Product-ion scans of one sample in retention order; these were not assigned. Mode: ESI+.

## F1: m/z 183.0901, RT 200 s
pic 181.067 intensité 35
pic 180.008 intensité 17
pic 137.063 intensité 21
pic 134.953 intensité 20
pic 128.949 intensité 21
pic 126.966 intensité 41
pic 118.974 intensité 17
pic 118.946 intensité 78
pic 116.974 intensité 29
pic 113.957 intensité 28
pic 109.075 intensité 39
pic 100.948 intensité 17
pic 100.942 intensité 32
pic 100.936 intensité 44
pic 100.929 intensité 40
pic 100.923 intensité 17
pic 97.978 intensité 47
pic 97.972 intensité 92
pic 97.965 intensité 100
pic 97.959 intensité 45
pic 96.051 intensité 17
pic 96.045 intensité 23
pic 95.052 intensité 16

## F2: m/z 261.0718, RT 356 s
pic 174.093 intensité 58
pic 173.089 intensité 59
pic 160.083 intensité 62
pic 159.121 intensité 70
pic 156.091 intensité 47
pic 153.067 intensité 43
pic 145.104 intensité 69
pic 144.088 intensité 67
pic 143.084 intensité 87
pic 142.075 intensité 49
pic 141.962 intensité 53
pic 131.085 intensité 74
pic 130.077 intensité 85
pic 128.935 intensité 43
pic 128.064 intensité 76
pic 122.070 intensité 43
pic 121.096 intensité 67
pic 119.078 intensité 100
pic 118.939 intensité 60
pic 114.977 intensité 43
pic 105.073 intensité 93
pic 97.965 intensité 64
pic 97.959 intensité 53

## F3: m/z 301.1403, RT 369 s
pic 243.096 intensité 48
pic 223.117 intensité 35
pic 215.099 intensité 100
pic 201.120 intensité 56
pic 198.105 intensité 42
pic 197.105 intensité 77
pic 188.133 intensité 48
pic 187.107 intensité 84
pic 182.111 intensité 40
pic 173.089 intensité 41
pic 172.122 intensité 35
pic 169.102 intensité 64
pic 165.063 intensité 33
pic 161.106 intensité 40
pic 159.105 intensité 62
pic 155.085 intensité 34
pic 144.096 intensité 36
pic 143.084 intensité 60
pic 120.963 intensité 43
pic 119.078 intensité 39
pic 116.062 intensité 38

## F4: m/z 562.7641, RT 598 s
pic 522.391 intensité 44
pic 522.376 intensité 59
pic 522.362 intensité 41
pic 512.352 intensité 34
pic 496.350 intensité 38
pic 496.335 intensité 38
pic 495.388 intensité 40
pic 495.374 intensité 44
pic 494.357 intensité 46
pic 494.342 intensité 49
pic 476.392 intensité 42
pic 476.378 intensité 60
pic 476.365 intensité 53
pic 476.351 intensité 42
pic 436.272 intensité 41
pic 436.259 intensité 37
pic 289.145 intensité 38
pic 260.108 intensité 38
pic 256.129 intensité 49
pic 256.119 intensité 38
pic 244.137 intensité 85
pic 244.127 intensité 100
pic 244.117 intensité 48
pic 234.072 intensité 48
pic 234.062 intensité 50
pic 233.092 intensité 36
pic 233.063 intensité 38
pic 105.067 intensité 39

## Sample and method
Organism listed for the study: Fungi
Acquired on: micrOTOF
Preparation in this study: Crude extracts of fungal pure cultures analysed by UPLC-HR-ESI-MS/MS on a micrOTOF instrument.
Study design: Crude extracts of fungal strains isolated from the root endosphere of various plant species across Europe were profiled by UPLC-HR-ESI-MS/MS for chemotaxonomy. Each run is a different strain grown in pure culture, so there is no designed comparison between conditions.
Setting: root endosphere of plants, Europe
Method: UPLC-HR-ESI-MS/MS micrOTOF
Material: crude extract of pure culture
Data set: Metabolomics-based chemotaxonomy of root endophytic fungi - UPLC-HR-ESI-MS/MS dataset
Keywords: Endophytes, Fungi
